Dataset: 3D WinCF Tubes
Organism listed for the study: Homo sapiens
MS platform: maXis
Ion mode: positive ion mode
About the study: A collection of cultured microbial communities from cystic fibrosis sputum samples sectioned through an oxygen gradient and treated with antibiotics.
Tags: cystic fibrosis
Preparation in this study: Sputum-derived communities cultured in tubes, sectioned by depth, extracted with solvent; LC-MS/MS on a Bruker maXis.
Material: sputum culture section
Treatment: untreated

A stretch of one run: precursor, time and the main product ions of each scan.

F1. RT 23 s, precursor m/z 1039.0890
mz,intensity
100.0725,16
101.0553,15
112.8935,5
116.0658,36
117.0676,8
117.0901,7
118.0815,100
119.0809,6
122.0956,9
170.0343,8
170.0574,8
197.0578,8
228.2544,8
560.6990,8
600.9153,8
922.0148,39
923.0025,13
1000.4952,8

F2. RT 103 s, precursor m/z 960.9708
mz,intensity
96.9211,87
168.0314,67
228.0654,93
626.7949,57
663.6969,77
678.6523,73
731.9400,75
855.9359,63
862.2282,62
863.0164,62
863.3726,48
908.6209,87
926.4980,45
931.9272,38
947.8450,63
960.9645,100

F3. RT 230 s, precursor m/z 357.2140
mz,intensity
84.0754,33
99.0394,18
100.0459,17
102.0522,15
102.0823,18
110.0534,15
115.0344,21
123.0364,13
123.1124,48
123.1511,13
140.1395,17
143.0901,72
145.0466,13
156.0991,13
157.9895,17
159.0602,33
176.0854,18
202.1048,99
203.1090,24
216.1194,100
217.1271,33
227.1390,19
242.1359,30
245.1450,19
246.1553,21
318.1761,13
324.2160,21
341.2408,19

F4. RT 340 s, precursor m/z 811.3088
mz,intensity
134.9938,4
167.0023,4
173.0703,3
173.2220,4
184.0611,4
267.7941,4
288.0014,4
301.2116,5
301.9607,4
307.1783,3
346.1792,4
369.1154,4
389.0496,4
409.1673,5
410.1829,5
411.1663,4
413.2535,4
425.1362,100
425.2014,4
426.1410,27
427.1406,17
428.1318,6
449.0775,5
478.7356,4
515.8177,4
549.2781,4
646.8647,4
693.2289,4

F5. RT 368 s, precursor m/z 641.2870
mz,intensity
119.0825,40
162.0963,9
166.0351,32
169.2215,9
175.0451,11
228.2636,13
230.1320,10
233.0719,29
236.0932,10
278.0952,9
281.1409,9
300.1103,100
301.1152,10
303.2401,10
309.1184,10
367.1490,57
369.6617,11
393.4020,11
433.9702,9
434.1862,35
434.2568,10
434.6862,42
434.7366,12
435.1848,11
443.6849,10
509.1086,10
579.3504,9
639.3636,9

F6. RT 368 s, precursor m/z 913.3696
mz,intensity
86.9055,7
123.0409,6
184.0691,10
195.0956,6
227.1747,6
295.0780,6
299.1795,6
358.7290,7
434.1773,6
434.6620,5
437.1917,88
437.2935,6
438.2005,37
439.1992,18
440.1998,6
453.6638,5
461.2230,7
485.1855,6
495.1535,26
495.2155,8
496.1612,10
497.1445,11
499.1638,100
500.1658,35
501.1694,14
576.5214,7
605.1378,5
867.3705,8

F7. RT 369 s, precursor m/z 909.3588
mz,intensity
156.0789,5
165.9302,6
204.0903,5
311.2644,5
343.0609,5
415.2103,5
418.2183,5
437.1945,100
437.9920,7
438.1963,27
438.2957,6
439.1989,5
439.2659,6
453.1642,5
471.1810,5
479.2096,5
480.2981,5
489.1877,5
490.1261,6
491.1284,12
491.3038,5
492.1349,11
495.1499,18
497.1427,12
498.1303,7
499.1625,29
685.0100,5
814.3826,5

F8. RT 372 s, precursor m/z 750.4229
mz,intensity
135.0029,8
135.0745,9
160.0173,9
162.0506,9
174.9897,7
184.0716,7
185.0709,8
204.0901,11
229.0840,9
241.1874,9
284.6845,9
304.1232,7
310.9478,7
331.0291,8
335.0812,8
335.2189,15
335.9664,7
359.8515,7
374.2157,9
377.1709,7
402.1593,7
410.9690,9
415.2092,9
437.1918,100
438.1956,19
468.2761,8
469.2057,9
650.1899,8

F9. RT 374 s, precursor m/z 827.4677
mz,intensity
102.0501,12
124.9934,11
134.9982,10
151.0462,11
184.0700,32
284.0375,13
303.9775,13
307.1535,12
335.2195,11
337.2497,11
342.3062,9
354.8762,12
411.2672,10
415.1139,9
415.2111,18
425.3951,11
437.1392,13
437.1923,100
438.1892,20
439.2079,15
447.1455,10
455.2652,10
580.9202,10
648.2955,10
673.6270,10
678.2731,10
709.1135,11
709.2458,11

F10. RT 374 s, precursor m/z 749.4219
mz,intensity
117.9480,12
119.0755,14
134.9936,10
135.0745,10
146.9817,12
162.0480,10
184.0860,11
190.0693,9
205.0113,13
216.1245,14
285.1743,10
332.1656,13
335.2175,19
357.1942,13
409.2179,10
415.2164,14
434.9102,10
437.1918,100
437.2805,12
438.1994,24
440.7834,10
454.1588,9
466.0377,10
534.1122,13
577.5235,10
581.0112,11
585.1343,10
605.5425,25

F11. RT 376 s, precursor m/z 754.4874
mz,intensity
145.0553,7
184.0664,7
218.9834,7
252.0852,8
254.8639,7
285.0202,9
304.9803,8
324.1432,8
335.8133,8
337.1150,10
337.2391,9
337.2902,9
340.2758,9
356.9992,11
371.1958,10
371.8242,10
402.1118,8
437.1915,100
438.1990,49
439.2018,21
454.0364,8
455.3080,11
493.0546,9
560.2900,8
570.1860,8
648.4378,8
651.0168,8
676.2045,8

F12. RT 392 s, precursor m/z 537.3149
mz,intensity
110.0159,7
124.1195,8
146.9770,9
183.9774,9
185.1603,7
189.1197,8
224.2390,8
240.2068,6
262.1371,8
280.1479,64
281.1520,18
282.1681,14
305.1539,8
305.2893,7
322.1599,7
323.1633,6
339.2425,7
361.1955,7
381.2124,6
389.9518,6
393.1103,6
416.1396,7
432.2831,7
435.1760,7
450.2889,12
451.2866,7
520.2988,10
537.3179,100

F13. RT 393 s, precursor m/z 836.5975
mz,intensity
168.0675,8
184.0724,17
185.0736,7
220.9647,6
263.2398,6
351.9989,7
421.3666,6
431.1340,6
432.2739,6
463.2786,6
504.2537,6
519.2864,6
522.2577,6
533.2355,6
537.3156,100
537.8909,10
538.3181,49
539.3183,11
539.3718,6
542.3120,7
544.3414,6
579.5273,7
658.9530,7
662.3712,6
709.1829,6
742.3560,8
832.6806,6
835.0644,6

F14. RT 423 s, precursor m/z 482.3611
mz,intensity
125.1046,7
128.0636,11
129.0960,6
140.0593,7
146.9939,8
166.0583,8
175.2135,6
180.9833,8
182.0412,9
229.7978,9
236.1909,6
241.2122,6
267.1015,8
293.2403,6
310.3117,100
311.3125,30
312.3175,7
314.1011,9
318.9000,6
336.2761,8
336.9435,8
341.2408,7
361.3542,6
373.3091,8
438.4081,7
463.2696,6
467.4279,9
482.3612,6

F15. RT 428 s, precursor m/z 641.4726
mz,intensity
151.0366,6
161.0122,7
184.0707,7
216.1597,7
231.0916,5
255.2385,8
264.2626,5
301.2114,5
321.2415,10
324.3328,6
329.0827,7
333.6855,7
339.1870,6
340.1897,5
341.2008,11
343.2209,100
344.2238,33
345.1613,7
345.2230,11
346.0496,6
359.2167,7
399.2388,7
401.2392,6
405.3309,7
422.8245,6
465.2272,11
607.0853,8
629.5547,6

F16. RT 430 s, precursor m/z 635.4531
mz,intensity
89.1004,10
115.0813,8
162.0456,9
180.0698,8
195.0983,9
196.0045,9
207.9908,8
242.2833,9
244.1261,10
245.1002,10
274.1221,8
308.0671,9
319.2204,10
321.2328,7
335.2168,20
337.2026,40
341.1967,9
343.2176,14
354.1316,9
355.0524,7
355.2130,100
356.2169,36
365.1301,8
397.2237,10
398.9529,8
431.5261,10
474.0755,8
542.3026,9

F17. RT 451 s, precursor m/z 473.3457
mz,intensity
129.1367,9
154.9386,6
194.0475,8
235.0680,8
241.1598,6
278.8256,6
305.1504,10
327.8975,6
335.1980,7
339.2133,7
341.2005,8
342.2110,7
353.2009,12
354.1991,7
356.3423,7
358.3112,8
370.3423,6
374.2776,7
388.3206,8
404.1713,7
411.3039,9
414.3290,6
416.8902,7
418.1940,7
435.2258,7
454.3203,7
457.3463,7
473.3434,100

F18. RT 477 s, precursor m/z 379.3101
mz,intensity
46.0650,6
81.0672,11
86.0920,8
98.0891,6
119.0800,6
124.9980,6
128.0546,5
143.1178,5
145.0961,6
158.9656,5
164.1477,7
169.1465,8
182.0850,9
182.1137,5
183.0923,6
185.9294,6
187.0587,7
190.9640,5
195.0951,5
206.0403,6
219.2101,6
225.0882,5
264.2601,5
277.1817,6
285.1781,5
345.2322,6
352.6969,6
379.3110,100

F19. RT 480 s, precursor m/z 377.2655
mz,intensity
89.0533,18
105.0664,11
124.1015,16
124.9934,17
132.9825,14
133.0811,20
145.0941,20
148.1167,20
153.0711,18
155.1390,18
161.9873,13
179.0123,16
182.0838,100
183.0886,15
184.0690,12
189.0922,13
194.0965,19
196.0907,15
217.1574,18
232.0784,17
264.2663,15
265.1654,16
275.1037,18
313.1645,11
343.2133,18
361.2217,13
368.3898,23
373.0400,14

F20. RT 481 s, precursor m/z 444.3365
mz,intensity
101.0925,23
105.0705,30
144.0729,21
171.0077,12
175.1385,21
237.2428,17
240.0311,14
253.0802,18
261.1268,23
279.0777,19
301.2976,20
326.3190,17
337.7319,14
340.2279,15
341.3288,21
356.1994,14
360.2854,21
377.2598,13
386.2274,25
401.8365,10
425.3132,13
430.3582,22
442.2997,14
442.3373,16
444.3360,100

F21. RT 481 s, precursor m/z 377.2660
mz,intensity
89.0572,50
94.0673,43
95.0900,47
133.0812,45
134.1013,36
136.9245,45
143.0868,43
151.0952,40
154.9386,47
162.0506,45
172.1274,51
182.0823,60
183.0859,88
183.1101,42
185.0710,45
187.0939,50
190.9611,45
194.0895,50
195.0899,49
195.1233,74
232.0776,45
233.0698,100
264.2781,55
269.2108,38
279.1143,48
333.2644,50
350.1366,38
356.1057,50

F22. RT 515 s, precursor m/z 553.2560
mz,intensity
79.0448,5
120.0851,4
129.0530,3
149.0909,3
168.0314,3
174.0130,3
184.0702,3
239.0590,3
239.0958,4
239.1389,3
244.1075,3
266.0758,3
284.2487,3
285.1174,3
351.2198,3
369.3368,3
381.3636,3
389.2337,3
395.3164,3
399.2666,3
419.1851,6
424.3669,3
435.2463,3
447.3265,3
486.4558,3
491.3667,3
550.6296,3
553.2552,100

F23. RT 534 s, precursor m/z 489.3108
mz,intensity
97.0247,7
120.0819,6
137.1292,7
140.0592,6
148.1118,6
151.0780,7
167.0741,8
184.0716,6
187.1074,5
221.1152,6
222.0503,7
232.0904,7
239.1664,7
251.0571,9
281.2070,6
307.1047,6
322.3130,6
337.1548,5
339.2532,6
351.2233,6
357.2618,5
430.2884,5
447.4062,7
450.3627,5
476.8232,5
486.2188,5
487.3547,6
489.3143,100

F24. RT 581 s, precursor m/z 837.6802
mz,intensity
127.0846,16
147.9842,19
184.0717,100
207.1202,16
218.1429,17
346.2753,19
534.3791,19
538.1646,17
566.1727,17
649.6025,16
651.5274,16
652.6008,34
653.5479,40
653.5984,22
654.6099,33
693.5689,21
697.2908,16
776.5195,20
776.5933,51
777.5204,26
777.5934,22
778.5172,23
778.6135,55
779.6057,28
780.6104,25
781.5935,18
835.6589,32
837.6809,90

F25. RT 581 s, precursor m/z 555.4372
mz,intensity
101.0637,18
107.0420,17
108.0480,16
109.0650,17
121.0971,15
124.1171,13
133.0972,16
149.0545,13
151.0806,15
165.1246,13
173.0962,15
180.1312,14
181.1205,14
190.1210,33
191.1370,14
197.0781,45
204.1366,24
208.1307,25
209.1449,15
228.1344,14
234.1103,28
236.1261,60
251.1393,16
254.1341,100
255.1369,23
264.2610,21
446.2547,18
553.4227,15

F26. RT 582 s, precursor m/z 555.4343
mz,intensity
109.0941,10
119.0821,12
124.1083,11
137.0572,13
151.0724,17
163.1102,10
164.1095,11
168.0315,10
174.9847,11
177.1052,11
190.1191,56
197.0735,10
208.1307,24
215.1119,10
236.1274,100
237.1281,30
252.1236,10
253.1291,11
254.1366,73
255.1053,12
256.1414,12
264.2632,16
280.2681,11
298.2760,11
334.1216,10
391.2778,11
432.3485,11
446.2576,16

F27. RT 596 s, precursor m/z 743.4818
mz,intensity
97.0992,12
109.0952,15
118.0776,11
120.9616,21
164.0043,17
184.0711,100
185.0755,12
195.0010,93
265.2497,14
267.2680,13
306.2730,15
308.2940,13
309.3036,13
311.2715,12
549.4862,21
550.5029,13
575.5013,47
577.5218,15
598.4871,13
599.4948,11
601.5113,13
603.5323,38
605.5493,79
606.5499,26
698.4846,14
740.5181,14
741.5208,12
743.4841,15

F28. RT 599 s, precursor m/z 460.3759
mz,intensity
120.0733,13
124.0773,8
173.1121,12
173.1330,10
174.1101,10
193.1016,10
223.2013,11
240.0805,8
244.1169,7
254.1377,8
256.1635,8
273.1390,8
279.1310,8
285.0873,11
345.1628,7
356.7739,10
359.1696,10
370.3308,11
385.3375,11
402.3550,7
418.3309,47
419.3273,15
421.3381,8
430.4327,7
457.3105,8
458.4219,7
458.4692,7
460.3771,100

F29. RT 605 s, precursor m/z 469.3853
mz,intensity
152.9113,6
235.1258,8
238.0857,7
241.2340,10
250.9691,6
266.2802,8
280.1049,9
296.8733,6
309.3385,8
322.3454,7
341.3069,9
341.7036,9
347.1416,8
354.3486,8
355.3447,11
357.2320,6
368.2831,8
368.3518,11
369.1343,9
396.3684,9
412.3486,8
425.3871,8
444.1747,7
466.4243,8
466.4543,6
467.2317,8
467.3434,6
469.3863,100

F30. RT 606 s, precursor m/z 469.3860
mz,intensity
115.9618,7
184.8820,5
195.8351,4
243.2328,5
255.0420,6
266.1508,7
270.2396,8
273.3069,7
300.9084,7
301.3497,9
309.0908,7
311.2894,6
312.3003,5
313.2882,6
315.3675,5
319.2448,6
322.3530,4
353.2125,6
381.2982,4
407.3230,5
413.3549,7
429.4028,4
430.3507,7
452.3401,4
452.3866,4
466.4421,5
467.5407,5
469.3860,100

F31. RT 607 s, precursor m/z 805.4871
mz,intensity
97.0942,8
102.8633,10
159.1137,8
162.0306,7
184.0703,100
185.0755,17
269.1427,8
325.2791,8
339.2567,8
340.2862,8
371.2537,8
414.8273,9
415.1786,12
471.2324,11
471.2844,7
492.2654,9
527.3029,23
528.2994,8
530.2109,8
547.4678,8
563.5074,20
621.3035,9
662.6173,7
663.6062,7
748.4822,17
751.5443,10
802.6948,8
803.6708,10

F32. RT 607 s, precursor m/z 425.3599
mz,intensity
152.0499,13
157.0865,14
167.0102,8
214.1161,8
261.2217,11
290.0496,10
299.1488,7
345.2850,8
346.1536,14
352.2343,10
356.9883,11
365.2153,16
379.3869,7
379.4179,9
383.1870,5
423.3361,8
425.3591,100

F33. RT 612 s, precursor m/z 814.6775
mz,intensity
97.0934,4
117.0871,3
144.9453,4
153.1573,3
184.0718,100
184.1057,5
185.0755,6
252.2697,4
264.2667,10
266.2901,4
282.2775,6
370.3598,3
426.3310,3
604.5954,6
616.6066,17
617.6032,8
634.6066,8
635.6082,8
673.6265,4
748.4878,10
760.4905,3
796.6677,6

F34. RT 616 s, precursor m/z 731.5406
mz,intensity
81.0637,12
95.0794,7
98.9771,7
120.9603,11
135.1080,11
140.1488,6
164.0055,16
165.0046,7
184.0685,28
195.0002,7
265.2481,8
311.2541,10
325.2743,8
338.2752,6
339.2841,8
435.2301,7
449.2545,7
451.3974,8
565.5096,14
566.5063,7
586.4847,7
587.4925,7
588.4893,7
589.5181,100
590.5196,43
591.5280,18
592.5312,8
728.6474,7

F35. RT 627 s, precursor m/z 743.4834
mz,intensity
81.0620,11
99.9626,12
120.9610,17
135.1127,12
164.0044,36
173.1490,12
184.0732,35
195.0016,100
195.9976,15
237.2195,12
247.2330,11
264.2765,12
265.2529,17
311.2018,11
516.4058,12
519.3797,11
551.5017,11
571.4716,11
575.4985,27
577.5110,17
601.5109,15
602.5303,11
603.5338,34
605.5532,25
606.5544,28
618.4876,11
741.5110,11
743.4899,15

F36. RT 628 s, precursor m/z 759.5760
mz,intensity
97.0973,5
124.9935,5
133.0813,10
149.1298,4
153.0860,6
175.1478,5
181.0449,4
184.0701,100
185.0787,8
206.1345,6
229.1294,5
237.2155,6
313.2000,5
423.2991,5
536.3249,4
575.4975,11
619.5057,5
621.4071,6
647.4448,7
648.4546,7
661.7373,5
696.5460,5
702.4131,5
756.4862,6
756.6523,7
757.7246,5
757.9052,6
759.5744,28

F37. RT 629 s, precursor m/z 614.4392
mz,intensity
101.0766,14
135.1162,10
157.0989,16
181.0448,13
204.1358,10
210.1149,10
231.1317,10
249.2151,11
264.2729,10
277.2148,11
284.2858,18
295.1327,10
295.2317,10
314.2773,14
324.8916,12
362.3071,12
371.9354,12
390.1815,13
486.7586,12
501.8107,11
502.3119,31
503.3209,12
504.3303,11
520.2609,10
521.5222,11
550.4200,14
612.5510,12
614.4365,100

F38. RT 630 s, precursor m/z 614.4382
mz,intensity
101.0645,8
133.0789,9
160.1257,8
175.0267,9
175.1109,8
239.0806,11
248.1337,7
253.0647,8
257.3134,8
267.0854,9
310.3253,8
313.2720,10
327.1960,7
335.2708,8
372.1693,11
388.3481,8
390.1904,9
392.1960,8
413.8922,8
502.3094,32
503.3135,14
566.5845,12
572.0199,8
574.4376,9
610.4551,8
611.3395,8
611.4132,8
614.4393,100

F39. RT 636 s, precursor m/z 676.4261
mz,intensity
93.0675,24
107.0811,19
111.1144,24
119.0865,18
170.1823,21
184.0692,19
192.1746,19
209.1276,22
211.2056,17
221.1392,21
265.1365,20
275.1765,21
282.2584,24
292.2949,23
316.0172,17
367.3265,18
371.2879,18
419.1866,17
461.3000,20
512.2398,17
591.2482,19
594.8643,23
617.4987,28
636.4369,19
673.4994,25
674.5022,38
674.6672,22
676.4263,100

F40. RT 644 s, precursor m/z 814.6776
mz,intensity
87.0361,11
117.0904,11
166.0583,9
184.0711,100
200.1198,12
207.9975,16
214.0215,10
249.1398,9
252.2746,13
264.2668,9
265.2557,9
295.1190,9
323.1087,13
601.4807,9
605.5619,9
605.6190,9
616.6000,23
618.6112,15
618.6696,10
634.6183,15
748.4841,31
749.4927,23
796.5670,9
796.6586,10
811.5127,9
811.5872,14
812.5175,9
812.5685,9

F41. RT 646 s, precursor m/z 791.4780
mz,intensity
100.9905,8
111.1090,7
118.0818,7
157.9895,7
164.0042,7
175.0370,8
177.1050,8
184.0712,100
185.0753,11
198.9729,15
208.9694,8
216.9783,7
342.3762,8
458.4986,7
550.5014,7
605.5475,8
606.5571,15
625.4165,8
675.6458,8
691.6589,7
725.5605,8
735.5739,8
738.3368,7
787.6987,7
788.5087,7
788.6224,12
789.6169,15
791.4842,30

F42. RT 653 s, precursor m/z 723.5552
mz,intensity
83.0789,12
109.0941,16
120.9606,35
150.1292,10
164.0042,100
175.1425,10
184.0718,22
216.1832,9
292.1114,10
336.1467,10
409.1983,11
427.2219,12
480.3636,9
542.4886,21
549.5023,15
550.4807,13
563.5045,54
564.5179,28
585.4841,42
586.4855,17
605.5458,28
627.5367,10
666.4890,27
683.4554,46
684.4708,10
685.4682,9
721.4780,11
723.5559,32

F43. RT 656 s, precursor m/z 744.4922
mz,intensity
86.0902,15
120.9573,20
153.1230,15
155.0105,12
184.0740,16
185.9930,18
195.0002,100
196.0122,12
313.2072,12
340.3898,12
342.0348,11
427.2346,13
487.2469,12
492.2395,16
515.3760,14
549.4868,14
550.4827,16
554.5087,14
575.5007,40
600.5310,14
603.5309,21
604.5338,13
605.5469,21
608.0905,12
616.5690,15
699.6213,13
705.5516,13
731.5266,14

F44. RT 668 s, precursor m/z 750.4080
mz,intensity
120.9613,7
135.1188,3
164.0043,5
167.9787,3
184.0711,7
233.0816,3
237.2276,4
251.0940,14
252.0937,4
270.0994,5
415.2181,4
427.2202,4
455.9879,3
575.5031,4
606.5540,6
607.5796,3
611.4927,3
693.3453,3
709.3826,100
709.4782,6
710.3848,71
710.4859,3
711.3824,65
712.3813,23
713.3862,8
747.5019,14
747.5924,4
748.4958,30

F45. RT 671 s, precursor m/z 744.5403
mz,intensity
118.0862,16
120.0798,15
136.1162,18
164.0044,29
184.0683,20
187.0721,13
195.0012,93
233.0783,13
251.0895,100
269.1006,86
270.0822,16
297.9908,14
365.0248,15
536.3703,14
549.4818,17
550.5035,14
573.4012,20
575.3533,22
575.5110,53
575.9149,14
577.4949,17
603.5381,15
605.5524,43
635.3587,14
688.4852,14
742.5287,39
742.5749,25
744.5366,78

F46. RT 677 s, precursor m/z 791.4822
mz,intensity
117.0841,11
132.9828,14
177.1584,14
184.0712,100
185.0723,13
185.9838,11
198.9725,29
210.1210,12
216.9910,12
226.9574,13
414.1962,12
437.2734,11
487.2509,11
507.3975,11
514.3165,13
591.4713,11
602.5206,11
604.5228,12
605.5538,19
614.4308,12
651.4136,12
709.3761,19
723.5597,11
747.3702,11
788.5279,15
788.6201,11
789.6299,16
791.4799,81

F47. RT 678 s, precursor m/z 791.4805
mz,intensity
110.0681,6
123.0342,6
182.1189,6
184.0705,100
185.0734,8
200.9811,7
220.1233,6
220.9557,6
232.0694,6
328.2250,6
337.0054,5
387.2831,6
478.1700,6
487.2560,6
508.3791,5
509.2177,8
605.9935,6
619.0056,6
621.4313,6
657.4127,6
667.4851,7
709.3830,6
725.5414,11
742.4749,11
753.5438,6
789.5992,8
789.7175,6
791.4806,27

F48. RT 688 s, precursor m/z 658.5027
mz,intensity
46.0759,11
81.9954,7
107.0854,8
115.0517,8
126.0985,7
151.0732,11
177.0553,7
179.0690,8
181.0894,12
198.0894,8
207.0660,15
208.0629,14
225.0748,100
226.0773,22
243.0864,18
244.0923,8
338.2062,20
378.1957,7
437.2144,11
446.4031,8
459.2664,8
489.3196,11
546.3726,17
549.3336,26
601.4485,15
655.5603,7
656.4957,24
658.5044,31

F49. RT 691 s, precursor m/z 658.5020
mz,intensity
133.0628,19
133.0926,18
138.1344,24
153.0883,20
177.0495,19
179.0708,18
224.0989,28
225.0756,100
226.9528,22
227.0936,17
238.0242,19
243.0866,37
244.0868,27
268.1126,22
276.1234,20
285.2717,18
309.3488,20
337.1987,33
355.2085,27
361.2292,19
373.1552,18
432.2410,18
546.3699,34
549.3348,33
552.5154,22
601.4434,24
656.4823,35
658.4939,36

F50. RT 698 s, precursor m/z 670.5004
mz,intensity
111.1153,14
113.1277,13
133.0949,12
147.1119,12
177.0416,10
177.1104,12
200.1759,13
211.0956,11
212.1019,12
239.0866,13
283.2676,13
311.2991,13
343.2080,10
351.1750,12
353.1932,12
373.2781,15
379.1850,11
446.1542,11
446.2502,13
520.5054,12
549.5013,11
558.3773,24
573.4418,13
611.2701,12
626.5358,12
629.3598,10
644.4448,11
670.4991,100

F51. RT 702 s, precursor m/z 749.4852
mz,intensity
89.0535,14
120.9613,13
121.0949,13
144.0777,14
146.0002,16
162.0532,14
164.0071,26
165.1118,13
167.9763,23
184.0713,29
301.0011,15
313.2208,14
344.8747,12
415.2195,18
470.2592,14
504.2492,15
577.5048,14
605.5549,14
606.5472,17
611.5112,32
615.7410,12
709.3755,87
709.4608,26
710.3760,30
747.4761,24
747.4864,13
747.5068,30
749.4869,100
